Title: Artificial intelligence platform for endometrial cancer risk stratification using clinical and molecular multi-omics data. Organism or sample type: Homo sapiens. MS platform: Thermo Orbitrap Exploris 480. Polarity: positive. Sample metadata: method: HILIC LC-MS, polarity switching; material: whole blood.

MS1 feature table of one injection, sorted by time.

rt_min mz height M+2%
0.52 269.259 3.0e6 -
0.52 325.284 1.8e6 -
0.52 444.383 1.7e6 -
0.52 358.331 1.7e6 -
0.52 111.080 1.5e6 -
0.52 470.348 1.3e6 -
0.52 97.101 1.2e6 -
0.52 597.393 1.1e6 -
0.52 291.194 9.0e5 -
0.52 137.096 8.9e5 -
0.52 385.273 7.6e5 -
0.52 601.423 7.5e5 -
0.52 197.132 7.3e5 -
0.52 187.148 7.2e5 -
0.52 165.070 6.2e5 -
0.52 157.101 5.4e5 -
0.52 205.122 4.7e5 -
0.52 169.101 4.7e5 -
0.52 177.091 4.5e5 -
0.53 109.101 4.9e6 -
0.53 292.202 4.9e6 -
0.53 305.201 3.9e6 -
0.53 364.342 3.6e6 -
0.53 107.086 3.5e6 -
0.53 118.065 3.3e6 -
0.53 245.175 3.2e6 -
0.53 93.070 3.1e6 -
0.53 131.085 3.0e6 -
0.53 267.207 2.9e6 -
0.53 394.270 2.9e6 -
0.53 227.164 2.5e6 -
0.53 254.212 2.5e6 -
0.53 485.289 2.2e6 -
0.53 214.180 2.2e6 -
0.53 147.117 2.2e6 -
0.53 149.132 2.2e6 -
0.53 105.070 2.1e6 -
0.53 79.054 2.1e6 -
0.53 333.300 2.0e6 -
0.53 256.227 2.0e6 -
0.53 123.117 2.0e6 -
0.53 180.175 1.9e6 -
0.53 227.212 1.7e6 -
0.53 171.117 1.6e6 -
0.53 242.175 1.6e6 -
0.53 293.186 1.6e6 -
0.53 229.180 1.5e6 -
0.53 275.176 1.5e6 -
0.53 476.365 1.4e6 -
0.53 250.179 1.4e6 -
0.53 302.186 1.4e6 -
0.53 189.127 1.4e6 -
0.53 237.185 1.2e6 -
0.53 114.091 1.1e6 -
0.53 117.070 1.0e6 -
0.53 85.065 1.0e6 -
0.53 206.154 9.9e5 -
0.53 179.143 8.7e5 -
0.53 106.065 8.2e5 -
0.53 272.222 7.4e5 -
0.53 147.080 7.3e5 -
0.53 142.123 6.8e5 -
0.53 151.148 5.5e5 -
0.54 335.294 5.7e6 -
0.54 201.055 5.3e6 -
0.54 377.326 5.2e6 -
0.54 91.054 4.6e6 -
0.54 158.154 4.4e6 -
0.54 151.096 3.8e6 -
0.54 316.284 3.2e6 -
0.54 395.363 3.1e6 -
0.54 530.347 3.0e6 -
0.54 436.399 2.6e6 -
0.54 224.165 2.6e6 -
0.54 394.352 2.3e6 -
0.54 401.341 2.1e6 -
0.54 207.138 2.0e6 -
0.54 89.060 2.0e6 -
0.54 344.316 1.9e6 -
0.54 133.101 1.9e6 -
0.54 385.292 1.6e6 -
0.54 288.160 1.4e6 -
0.54 145.101 1.4e6 -
0.54 284.295 1.3e6 -
0.54 291.253 1.3e6 -
0.54 135.117 1.2e6 -
0.54 123.080 1.2e6 -
0.54 170.154 1.1e6 -
0.54 284.128 1.0e6 -
0.54 200.164 1.0e6 -
0.54 310.310 1.0e6 -
0.54 399.325 9.2e5 -
0.54 128.107 8.7e5 -
0.54 340.321 7.7e5 -
0.54 115.054 6.7e5 -
0.54 249.185 6.7e5 -
0.54 496.361 4.7e5 -
0.55 336.326 5.0e6 -
0.55 295.260 3.5e6 -
0.55 256.264 2.8e6 -
